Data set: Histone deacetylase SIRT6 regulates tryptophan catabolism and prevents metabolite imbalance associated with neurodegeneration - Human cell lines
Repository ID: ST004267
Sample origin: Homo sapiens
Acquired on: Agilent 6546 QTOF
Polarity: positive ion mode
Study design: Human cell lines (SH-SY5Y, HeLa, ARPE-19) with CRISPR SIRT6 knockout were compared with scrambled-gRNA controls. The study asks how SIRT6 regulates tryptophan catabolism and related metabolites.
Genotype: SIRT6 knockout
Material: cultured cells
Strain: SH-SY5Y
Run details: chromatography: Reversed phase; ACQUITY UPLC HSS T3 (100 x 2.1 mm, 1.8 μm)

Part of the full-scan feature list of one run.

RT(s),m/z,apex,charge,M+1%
689,194.151,6.7e4,-,-
689,255.159,3.8e4,-,-
689,311.184,2.1e4,-,-
689,333.167,2.0e4,-,-
689,799.445,1.9e4,-,-
691,265.140,6.5e4,-,-
691,758.348,2.1e4,-,-
691,613.999,1.9e4,-,-
692,184.169,8.1e4,-,-
692,875.730,2.7e4,-,-
692,808.929,2.1e4,1,73
693,223.063,1.2e5,-,-
696,355.245,7.4e4,-,-
696,370.294,4.5e4,-,-
696,763.680,1.8e4,-,-
697,180.136,4.1e4,-,-
697,251.173,2.0e4,-,-
698,613.330,3.5e4,-,-
698,966.980,2.3e4,-,-
698,952.464,1.9e4,2,113
700,251.125,6.6e4,-,-
700,204.086,2.2e4,-,-
700,704.691,1.7e4,-,-
701,236.164,2.5e4,-,-
701,409.178,2.4e4,-,-
701,875.396,2.3e4,-,-
702,61.039,7.4e4,-,-
702,249.206,6.6e4,-,-
702,274.092,2.0e4,-,-
702,294.263,1.9e4,-,-
703,255.159,1.2e5,-,-
703,300.216,1.0e5,-,-
703,277.141,1.0e5,1,18
703,658.237,6.9e4,-,-
703,293.114,3.9e4,-,-
703,239.164,3.7e4,-,-
703,295.190,2.2e4,-,-
703,695.008,1.9e4,1,38
703,335.183,1.8e4,-,-
705,351.214,1.3e5,1,21
705,454.155,2.3e4,-,-
706,214.089,1.1e5,1,14
706,919.491,7.7e4,2,97
707,613.665,3.1e4,-,-
707,455.383,2.9e4,-,-
708,225.148,1.9e4,-,-
710,270.315,6.7e4,1,22
710,931.486,2.8e4,-,-
710,337.234,2.4e4,-,-
710,299.183,2.0e4,-,-
711,201.185,2.6e4,-,-
711,933.507,2.2e4,-,-
711,389.135,2.0e4,-,-
711,802.451,1.7e4,-,-
713,90.055,3.3e4,-,-
713,695.340,1.8e4,-,-
715,893.481,1.9e4,-,-
716,287.243,2.4e4,-,-
717,229.120,3.5e4,-,-
717,763.035,2.6e4,1,25
717,252.195,1.9e4,-,-
718,304.175,9.3e4,-,-
718,332.206,7.9e4,-,-
718,292.102,5.2e4,-,-
718,113.060,3.4e4,-,-
720,262.144,7.1e4,-,-
720,941.975,4.2e4,-,-
720,265.105,3.1e4,-,-
721,283.115,5.1e4,-,-
722,251.162,8.3e4,-,-
722,137.132,3.3e4,-,-
722,233.151,2.5e4,-,-
722,920.997,2.4e4,-,-
722,211.169,1.8e4,-,-
723,295.188,4.6e4,-,-
725,309.203,7.0e4,-,-
725,762.701,2.6e4,-,-
725,659.240,2.1e4,-,-
725,157.122,1.9e4,-,-
726,371.326,4.3e4,-,-
726,118.094,3.4e4,-,-
727,910.486,2.7e4,2,91
728,366.139,1.4e5,-,-
728,317.172,2.6e4,-,-
728,449.148,2.5e4,-,-
728,340.248,2.3e4,-,-
730,446.311,2.9e4,-,-
730,801.945,2.1e4,-,-
731,186.185,6.0e4,-,-
731,811.950,2.9e4,-,-
731,775.450,2.1e4,-,-
732,890.654,4.2e4,1,57
732,763.368,2.1e4,-,-
733,242.284,2.3e4,-,-
735,245.078,8.2e4,-,-
735,223.096,7.8e4,-,-
735,177.054,4.6e4,-,-
735,229.120,2.2e4,-,-
737,256.299,3.1e4,-,-
737,892.978,2.0e4,-,-
738,333.167,7.4e4,-,-
738,311.185,5.9e4,-,-
738,356.243,3.6e4,-,-
740,221.152,3.3e4,-,-
741,228.195,1.3e5,1,17
741,92.503,4.2e4,-,-
741,89.008,3.7e4,-,-
741,209.153,2.4e4,-,-
741,210.185,2.4e4,-,-
742,579.971,2.0e4,-,-
743,468.308,5.7e4,-,-
746,497.332,8.7e4,1,31
746,515.319,7.7e4,-,-
746,493.337,7.3e4,-,-
746,237.106,6.6e4,-,-
746,449.348,5.4e4,-,-
746,507.353,4.9e4,-,-
746,434.311,3.5e4,-,-
747,773.944,8.4e4,2,84
750,452.276,3.0e4,-,-
750,367.142,2.6e4,-,-
751,330.227,8.7e4,-,-
751,216.138,6.9e4,-,-
751,329.229,4.3e4,-,-
751,352.209,4.0e4,-,-
752,816.421,2.0e4,-,-
753,494.323,6.4e4,-,-
755,460.269,1.3e5,1,29
755,437.193,8.3e4,-,-
755,432.237,4.4e4,-,-
755,453.167,3.6e4,-,-
755,309.214,2.9e4,-,-
756,195.138,5.5e4,-,-
756,579.637,2.2e4,-,-
757,213.148,7.5e4,-,-
757,877.955,1.8e4,-,-
758,323.146,5.7e4,1,17
758,151.148,3.4e4,-,-
760,328.357,1.9e4,-,-
761,288.253,1.4e5,1,20
761,310.235,1.3e5,1,19
761,300.289,7.7e4,1,26
761,91.008,5.3e4,-,-
761,639.223,2.9e4,-,-
761,427.314,2.4e4,-,-
761,812.452,2.3e4,-,-
761,111.521,1.9e4,-,-
762,788.461,1.4e5,-,-
762,452.276,8.5e4,-,-
762,295.190,7.8e4,-,-
763,250.216,7.0e4,1,21
763,291.243,6.8e4,1,18
763,227.211,6.0e4,-,-
763,83.085,3.9e4,-,-
763,121.101,3.9e4,-,-
763,125.096,3.3e4,-,-
763,244.227,3.1e4,-,-
763,109.101,2.9e4,-,-
763,249.182,2.8e4,-,-
763,149.132,2.7e4,-,-
763,95.085,2.7e4,-,-
763,125.132,1.8e4,-,-
765,200.201,1.1e5,-,-
765,285.203,9.6e4,-,-
765,91.039,6.8e4,-,-
765,297.110,5.6e4,-,-
765,213.148,3.8e4,-,-
765,159.138,3.5e4,-,-
765,868.951,3.2e4,2,93
765,925.003,2.7e4,2,72
765,696.398,2.6e4,2,79
765,71.085,2.4e4,-,-
765,225.148,2.3e4,-,-
765,57.070,2.2e4,-,-
765,299.106,2.1e4,-,-
766,516.305,9.4e4,1,27
766,219.195,4.0e4,-,-
766,308.279,1.8e4,-,-
767,816.718,2.7e4,3,113
768,815.920,2.3e4,-,-
770,112.018,7.4e4,-,-
770,924.502,2.7e4,-,-
771,184.985,1.3e5,-,-
771,250.118,4.9e4,-,-
771,118.094,3.0e4,-,-
771,257.114,2.4e4,-,-
772,402.357,6.2e4,-,-
772,69.993,3.7e4,-,-
773,328.357,3.0e4,-,-
775,198.185,6.3e4,-,-
775,92.005,2.5e4,-,-
775,400.341,1.9e4,-,-
776,337.234,5.8e4,1,26
776,360.310,3.9e4,1,28
776,197.153,3.8e4,-,-
776,332.279,2.1e4,-,-
778,332.330,1.3e5,1,28
778,400.280,2.1e4,-,-
780,356.242,2.6e4,-,-
780,143.959,2.1e4,-,-
780,70.991,1.8e4,-,-
781,227.164,6.9e4,-,-
781,214.216,3.1e4,-,-
781,337.141,2.4e4,-,-
781,816.921,2.0e4,-,-
782,360.216,3.6e4,-,-
783,270.315,6.5e4,1,20
785,249.182,6.2e4,-,-
785,186.981,5.5e4,-,-
785,272.258,4.0e4,-,-
785,227.200,2.3e4,-,-
788,337.234,9.0e4,-,-
788,360.310,2.0e4,-,-
788,332.279,1.8e4,-,-
791,800.949,2.5e4,-,-
792,170.096,1.1e5,1,16
792,787.925,5.4e4,-,-
792,520.339,2.7e4,-,-
792,271.132,1.9e4,-,-
793,337.104,2.0e4,-,-
795,326.377,9.3e4,1,27
797,309.093,2.2e4,-,-
800,167.070,4.3e4,-,-
800,399.357,2.1e4,-,-
801,788.427,5.0e4,-,-
801,209.153,4.9e4,-,-
801,525.619,2.0e4,-,-
801,282.206,1.8e4,-,-
802,788.928,2.1e4,-,-
806,294.227,4.7e4,-,-
806,322.259,3.4e4,-,-
807,801.451,2.1e4,-,-
807,525.953,1.9e4,-,-
809,470.368,2.7e4,-,-
809,475.323,2.1e4,-,-
811,437.311,1.1e5,-,-
811,414.236,1.0e5,-,-
811,431.297,6.1e4,1,27
811,426.342,2.9e4,-,-
812,430.388,2.7e4,-,-
814,200.201,1.2e5,1,15
814,387.271,8.3e4,1,22
814,382.316,3.1e4,-,-
815,791.561,8.6e4,-,-
815,400.211,5.3e4,-,-
815,377.135,4.5e4,-,-
815,343.245,2.3e4,-,-
817,879.465,2.8e4,-,-
819,221.153,2.2e4,-,-
820,197.153,6.5e4,-,-
822,200.200,6.1e4,-,-
824,261.105,3.7e4,-,-
824,283.089,2.5e4,-,-
826,358.259,4.7e4,-,-
827,298.346,1.1e5,1,24
827,279.101,7.6e4,-,-
827,496.338,2.2e4,-,-
829,372.135,2.3e4,-,-
830,223.169,2.0e4,-,-
831,762.526,1.7e4,-,-
835,312.229,1.3e5,-,-
835,289.153,1.0e5,1,14
835,336.310,1.0e5,1,23
835,267.171,9.1e4,1,14
835,357.260,7.0e4,-,-
836,269.208,5.1e4,1,18
836,370.201,4.7e4,-,-
836,308.279,4.4e4,1,23
836,792.564,2.6e4,-,-
836,291.252,1.7e4,-,-
839,228.232,2.3e4,-,-
840,339.286,2.2e4,-,-
841,327.156,4.5e4,-,-
841,350.232,2.9e4,-,-
842,221.153,2.6e4,-,-
842,374.253,2.4e4,-,-
842,351.177,2.3e4,-,-
844,238.180,2.2e4,-,-
846,195.174,3.1e4,-,-
847,235.169,1.4e5,-,-
849,249.184,4.0e4,-,-
849,257.147,3.9e4,-,-
851,338.266,4.1e4,-,-
851,436.394,3.7e4,-,-
851,853.469,2.3e4,1,53
851,316.284,1.9e4,-,-
851,848.514,1.8e4,1,51
851,455.345,1.8e4,-,-
852,533.364,2.2e4,-,-
852,528.409,2.2e4,-,-
852,209.153,2.1e4,-,-
854,809.443,3.5e4,1,43
854,804.483,3.2e4,1,54
856,322.237,1.3e5,-,-
856,489.339,4.7e4,1,28
856,484.383,4.5e4,1,31
856,765.417,4.0e4,1,46
856,760.462,3.3e4,1,47
859,445.313,1.1e5,1,28
859,440.357,6.2e4,1,27
859,546.487,1.9e4,-,-
860,351.261,5.5e4,1,22
860,59.060,4.3e4,-,-
860,721.391,3.2e4,1,45
860,716.435,3.0e4,1,47
861,396.331,6.5e4,1,25
861,424.362,5.0e4,-,-
861,537.338,3.2e4,-,-
861,365.135,3.0e4,-,-
861,532.385,2.4e4,-,-
862,357.260,9.8e4,1,22
862,677.364,3.1e4,1,43
862,444.307,2.7e4,-,-
862,352.305,2.5e4,-,-
862,421.231,2.5e4,-,-
862,672.409,2.3e4,1,46
862,399.249,1.8e4,-,-
864,493.313,4.4e4,-,-
864,292.284,3.9e4,-,-
864,247.226,2.0e4,-,-
865,277.179,7.2e4,-,-
865,449.286,4.6e4,-,-
865,633.338,2.3e4,1,50
866,361.234,4.7e4,1,22
866,405.260,3.8e4,-,-
866,384.310,3.7e4,1,28
867,589.312,1.8e4,-,-
869,317.208,3.1e4,-,-
870,156.042,9.2e4,-,-
870,358.200,2.1e4,-,-
872,176.139,2.3e4,-,-
874,213.148,6.8e4,-,-
874,297.146,4.2e4,-,-
875,177.134,1.8e4,-,-
876,780.479,2.3e4,-,-
877,411.093,4.6e4,-,-
877,79.989,2.5e4,-,-
879,383.203,1.0e5,-,-
879,406.279,5.2e4,-,-
880,283.224,3.9e4,1,20
880,327.250,3.5e4,-,-
881,659.511,2.4e4,1,40
881,784.508,1.7e4,1,57
882,812.540,1.0e5,1,50
882,758.568,8.9e4,1,52
882,788.615,7.9e4,1,58
882,813.682,6.7e4,1,49
882,756.551,6.3e4,1,44
882,704.522,5.4e4,1,44
882,186.981,5.3e4,-,-
882,291.229,5.2e4,-,-
882,185.114,5.1e4,-,-
882,725.508,5.0e4,1,53
882,762.599,4.9e4,1,57
882,752.519,4.8e4,1,51
882,690.505,4.6e4,1,41
882,330.072,4.5e4,1,14
882,754.534,4.3e4,1,47
882,314.305,4.0e4,-,-
882,816.646,3.9e4,1,54
882,716.521,3.5e4,1,55
882,103.955,3.2e4,-,-
882,746.567,2.9e4,-,-
882,788.541,2.8e4,1,50
882,720.552,2.8e4,1,50
882,784.582,2.7e4,1,47
882,787.667,2.7e4,1,56
882,801.683,2.3e4,1,50
882,782.566,2.3e4,-,-
882,909.544,2.3e4,1,53
882,248.201,2.2e4,-,-
882,780.550,2.2e4,1,47
882,661.526,2.2e4,1,49
882,810.597,2.1e4,1,49
882,688.490,2.0e4,1,54
882,748.620,1.9e4,-,-
882,714.505,1.9e4,1,49
882,706.534,1.8e4,-,-
882,835.664,1.8e4,1,46
882,718.533,1.7e4,1,54
884,834.521,4.1e4,1,52
884,317.115,2.7e4,-,-
884,205.086,1.8e4,-,-
887,782.494,2.9e4,-,-
887,361.234,2.3e4,-,-
887,384.311,2.2e4,-,-
889,132.003,2.0e4,-,-
890,609.339,2.2e4,-,-
891,368.424,2.4e4,1,39
892,321.166,1.8e4,-,-
894,162.907,3.2e4,-,-
895,712.487,2.1e4,-,-
896,771.494,1.9e4,-,-
897,907.348,4.3e4,1,57
899,930.424,2.7e4,1,59
900,547.380,1.8e4,-,-
900,542.425,1.8e4,-,-
900,138.906,1.7e4,-,-
901,352.245,2.8e4,-,-
901,747.490,2.4e4,-,-
